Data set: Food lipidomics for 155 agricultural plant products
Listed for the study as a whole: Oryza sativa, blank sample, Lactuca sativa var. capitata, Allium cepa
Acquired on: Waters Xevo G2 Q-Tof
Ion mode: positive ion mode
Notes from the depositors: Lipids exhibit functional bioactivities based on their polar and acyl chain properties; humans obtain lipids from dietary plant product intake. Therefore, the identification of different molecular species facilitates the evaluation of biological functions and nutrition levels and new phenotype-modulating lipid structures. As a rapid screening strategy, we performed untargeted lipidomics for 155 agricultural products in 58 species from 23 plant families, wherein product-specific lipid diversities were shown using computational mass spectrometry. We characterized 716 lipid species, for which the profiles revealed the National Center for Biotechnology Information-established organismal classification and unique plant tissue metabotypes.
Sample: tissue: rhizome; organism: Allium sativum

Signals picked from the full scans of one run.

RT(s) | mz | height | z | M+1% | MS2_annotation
428 | 391.2858 | 1.1e3 | - | - |
429 | 750.6237 | 1.2e3 | - | - |
431 | 890.7228 | 4.8e3 | 1 | 63 |
431 | 932.7513 | 1.1e3 | - | - |
435 | 391.2846 | 1.6e3 | - | - |
435 | 888.7520 | 9.5e2 | - | - |
435 | 188.9587 | 1.1e3 | - | - |
441 | 866.7281 | 1.2e3 | - | - |
444 | 188.9574 | 1.4e3 | - | - |
446 | 936.8006 | 1.4e3 | 1 | 32 |
446 | 948.7877 | 1.1e3 | - | - |
447 | 892.7394 | 6.1e4 | 1 | 60 | TG 54:8, C57H94O6 [M+NH4]+
447 | 934.7778 | 1.0e4 | - | - |
447 | 933.7667 | 7.0e3 | - | - | C59H101N2O6+
447 | 920.7635 | 3.5e3 | 1 | 82 |
447 | 1008.8237 | 2.6e3 | - | - |
447 | 962.7841 | 2.0e3 | - | - |
447 | 907.7615 | 1.3e3 | - | - |
447 | 1009.8394 | 1.3e3 | 1 | 42 |
447 | 906.7461 | 1.3e3 | - | - |
448 | 898.6982 | 1.8e3 | 1 | 32 |
449 | 963.7917 | 1.1e3 | - | - |
450 | 854.7228 | 2.6e3 | 1 | 58 |
451 | 170.1302 | 9.9e2 | - | - |
452 | 880.7410 | 5.1e3 | 1 | 61 |
452 | 842.7112 | 1.1e3 | - | - |
452 | 922.7734 | 1.4e3 | - | - |
452 | 842.7257 | 1.6e3 | 1 | 68 |
453 | 916.7935 | 1.3e3 | 1 | 67 |
453 | 881.7395 | 2.3e3 | - | - |
453 | 391.2851 | 1.5e3 | - | - |
453 | 169.1317 | 1.4e3 | - | - |
454 | 149.9318 | 1.0e3 | - | - |
454 | 391.2801 | 1.2e3 | - | - |
455 | 630.5829 | 1.2e3 | 1 | 58 |
460 | 910.7772 | 5.2e3 | - | - |
460 | 909.7665 | 4.6e3 | - | - |
460 | 873.6945 | 1.3e3 | 1 | 87 |
461 | 868.7366 | 3.2e4 | 1 | 63 | TG 52:6, C55H94O6 [M+NH4]+
462 | 894.7501 | 2.7e5 | 1 | 63 |
462 | 936.7880 | 2.4e4 | 1 | 43 |
462 | 935.7786 | 2.0e4 | - | - |
462 | 899.7062 | 6.5e3 | 1 | 49 |
462 | 964.7928 | 4.4e3 | - | - |
462 | 908.7660 | 3.5e3 | - | - |
462 | 1011.8377 | 2.8e3 | 1 | 35 |
462 | 1024.8489 | 1.9e3 | 1 | 71 |
462 | 950.7874 | 1.4e3 | - | - |
462 | 966.7895 | 1.2e3 | - | - |
462 | 916.6887 | 1.0e3 | - | - |
463 | 922.7793 | 7.0e3 | - | - |
466 | 856.7358 | 1.5e4 | 1 | 63 | TG 51:5, C54H94O6 [M+NH4]+
466 | 930.8068 | 1.2e3 | 1 | 74 |
467 | 170.1292 | 1.7e3 | - | - |
468 | 880.7143 | 1.9e4 | 1 | 60 |
468 | 882.7465 | 1.8e4 | 1 | 42 |
468 | 923.7722 | 4.5e3 | - | - |
468 | 863.6841 | 3.4e3 | 1 | 47 |
468 | 971.5855 | 2.5e3 | 1 | 48 |
468 | 969.5878 | 1.7e3 | - | - |
468 | 197.0813 | 1.6e3 | 1 | 12 |
469 | 924.7878 | 3.0e3 | 1 | 56 |
469 | 921.7511 | 3.4e3 | - | - |
470 | 844.7353 | 8.6e3 | 1 | 52 |
471 | 766.6503 | 2.8e3 | 1 | 67 |
472 | 857.5227 | 9.5e2 | - | - |
473 | 391.2842 | 1.1e3 | 1 | 24 |
473 | 954.8121 | 9.6e2 | - | - |
474 | 1000.8361 | 1.5e3 | - | - |
475 | 875.7081 | 6.2e3 | 1 | 51 |
475 | 986.8327 | 3.6e3 | 1 | 66 |
475 | 1001.8546 | 1.1e3 | - | - |
475 | 892.6756 | 1.0e3 | - | - |
476 | 870.7486 | 4.0e5 | 1 | 59 | TG 52:5, C55H96O6 [M+NH4]+
476 | 912.7868 | 2.3e4 | 1 | 44 |
476 | 911.7775 | 2.0e4 | - | - |
476 | 944.7992 | 1.5e3 | 1 | 48 |
476 | 952.7892 | 1.0e3 | - | - |
476 | 1026.8416 | 1.0e3 | - | - |
479 | 896.7639 | 4.4e5 | 1 | 61 | TG 54:6, C57H98O6 [M+NH4]+
479 | 937.7914 | 2.3e4 | 1 | 91 |
479 | 939.8066 | 1.0e4 | 1 | 42 |
479 | 924.7921 | 5.8e3 | 1 | 65 |
479 | 910.7809 | 3.0e3 | - | - |
479 | 966.8071 | 2.9e3 | 1 | 84 |
479 | 944.8256 | 1.3e3 | - | - |
481 | 832.7308 | 5.1e3 | 1 | 62 |
481 | 901.7248 | 4.7e3 | 1 | 66 |
481 | 970.8029 | 1.1e3 | - | - |
482 | 858.7494 | 3.2e4 | 1 | 60 | C54H100NO6+
482 | 861.7604 | 1.7e3 | 1 | 36 |
482 | 901.7783 | 1.2e3 | - | - |
484 | 820.7332 | 3.5e3 | 1 | 41 |
486 | 922.7812 | 5.4e3 | 1 | 58 |
486 | 782.7194 | 9.4e2 | - | - |
487 | 926.8035 | 2.8e3 | - | - |
487 | 851.7069 | 2.4e3 | - | - |
487 | 391.2808 | 1.2e3 | - | - |
489 | 846.7498 | 4.9e4 | 1 | 54 | TG 50:3, C53H96O6 [M+NH4]+
489 | 884.7653 | 2.0e4 | 1 | 62 | C56H102NO6+
489 | 888.7871 | 8.0e3 | 1 | 45 |
489 | 887.7785 | 5.9e3 | - | - |
489 | 962.8329 | 1.9e3 | - | - |
490 | 910.7792 | 1.7e3 | - | - |
491 | 929.8095 | 1.4e3 | 1 | 69 |
492 | 877.7257 | 7.1e3 | 1 | 53 |
492 | 893.6919 | 2.1e3 | 1 | 56 |
492 | 960.8244 | 1.0e3 | - | - |
494 | 872.7658 | 9.4e5 | 1 | 58 |
494 | 914.8027 | 4.0e4 | 1 | 42 |
494 | 913.7926 | 3.8e4 | - | - |
494 | 988.8514 | 7.5e3 | 1 | 61 |
494 | 1002.8647 | 3.6e3 | 1 | 61 |
494 | 961.6313 | 2.4e3 | 1 | 60 |
494 | 893.7109 | 2.1e3 | - | - |
494 | 855.7418 | 2.0e3 | - | - |
494 | 873.9234 | 1.6e3 | - | - |
494 | 946.8030 | 1.2e3 | - | - |
496 | 834.7502 | 1.4e4 | 1 | 61 | TG 49:2, C52H96O6 [M+NH4]+
496 | 898.6496 | 1.0e3 | - | - |
498 | 898.7818 | 1.2e5 | 1 | 65 | TG 54:5, C57H100O6 [M+NH4]+
498 | 940.8192 | 9.9e3 | 1 | 43 |
498 | 939.8106 | 8.3e3 | - | - |
499 | 903.7349 | 3.0e3 | - | - |
499 | 968.8255 | 1.7e3 | - | - |
499 | 954.8336 | 1.0e3 | - | - |
500 | 860.7670 | 1.3e4 | 1 | 57 | C54H102NO6+
500 | 904.7501 | 1.5e3 | - | - |
500 | 1014.8705 | 1.5e3 | 1 | 76 |
500 | 796.7378 | 1.3e3 | 1 | 69 |
503 | 924.7994 | 1.4e4 | 1 | 66 | C59H106NO6+
503 | 965.8321 | 1.7e3 | - | - |
503 | 967.8486 | 1.3e3 | - | - |
503 | 822.7521 | 2.8e3 | 1 | 55 |
506 | 928.8210 | 5.6e3 | 1 | 49 |
506 | 914.8211 | 2.1e3 | - | - |
506 | 1002.8730 | 1.2e3 | - | - |
506 | 886.7846 | 4.1e4 | 1 | 65 | TG 53:4, C56H100O6 [M+NH4]+
506 | 927.8094 | 4.6e3 | - | - |
506 | 929.8401 | 2.0e3 | - | - |
507 | 864.7879 | 9.4e2 | - | - |
508 | 848.7686 | 3.4e5 | 1 | 58 | TG 50:2, C53H98O6 [M+NH4]+
508 | 890.8055 | 2.6e4 | 1 | 39 |
508 | 889.7962 | 2.2e4 | - | - | C55H105N2O6+
508 | 853.7237 | 5.5e3 | 1 | 57 |
508 | 919.8103 | 2.3e3 | - | - |
508 | 869.7008 | 1.9e3 | 1 | 50 |
510 | 964.8549 | 4.1e3 | 1 | 81 |
510 | 854.7237 | 3.0e3 | - | - |
510 | 979.8813 | 2.1e3 | - | - |
510 | 978.8665 | 2.0e3 | - | - |
510 | 575.5053 | 1.2e3 | - | - |
512 | 904.8216 | 1.5e3 | - | - |
512 | 810.7388 | 1.1e3 | - | - |
513 | 874.7843 | 1.8e5 | 1 | 60 | C55H104NO6+
513 | 916.8226 | 1.5e4 | 1 | 43 |
513 | 915.8125 | 1.2e4 | - | - |
513 | 879.7396 | 4.3e3 | - | - |
513 | 990.8703 | 3.0e3 | 1 | 57 |
513 | 895.7128 | 1.6e3 | 1 | 43 |
513 | 931.8266 | 1.2e3 | 1 | 85 |
515 | 888.8081 | 2.5e3 | - | - |
515 | 944.8317 | 2.3e3 | 1 | 94 |
515 | 1004.8891 | 1.2e3 | - | - |
516 | 912.8062 | 2.4e3 | - | - |
517 | 836.7698 | 2.3e3 | 1 | 62 |
518 | 921.7320 | 1.0e3 | - | - |
519 | 956.8385 | 1.2e3 | - | - |
519 | 900.7993 | 6.3e4 | 1 | 64 |
519 | 942.8401 | 9.7e3 | 1 | 43 |
519 | 941.8275 | 6.8e3 | - | - |
520 | 905.7548 | 3.2e3 | - | - |
520 | 970.8448 | 2.1e3 | 1 | 83 |
520 | 1016.8816 | 1.8e3 | 1 | 93 |
520 | 914.8193 | 1.3e3 | - | - |
521 | 926.8153 | 1.2e4 | 1 | 71 | C59H108NO6+
521 | 968.8553 | 2.1e3 | - | - |
523 | 862.7847 | 2.5e4 | 1 | 59 | TG 51:2, C54H100O6 [M+NH4]+
523 | 904.8226 | 4.6e3 | - | - |
523 | 867.7413 | 1.2e3 | 1 | 79 |
525 | 978.8718 | 9.7e2 | 1 | 67 |
526 | 929.8242 | 1.7e3 | - | - |
526 | 825.7664 | 1.6e3 | - | - |
526 | 930.8489 | 1.4e3 | 1 | 55 |
527 | 888.8002 | 8.0e3 | 1 | 70 |
527 | 824.7485 | 2.0e3 | - | - |
527 | 824.7699 | 2.7e3 | - | - |
528 | 967.8482 | 1.6e3 | - | - |
528 | 856.7486 | 1.3e3 | - | - |
529 | 850.7829 | 3.0e4 | 1 | 55 |
529 | 892.8233 | 4.9e3 | - | - |
529 | 921.8293 | 1.1e3 | 1 | 36 |
529 | 931.7832 | 9.6e2 | - | - |
530 | 891.8161 | 4.3e3 | - | - |
530 | 878.8141 | 2.4e3 | - | - |
530 | 855.7340 | 1.7e3 | - | - |
530 | 864.8052 | 1.4e3 | - | - |
530 | 969.8706 | 1.3e3 | - | - |
530 | 855.7456 | 1.8e3 | - | - |
530 | 966.8645 | 1.6e3 | - | - |
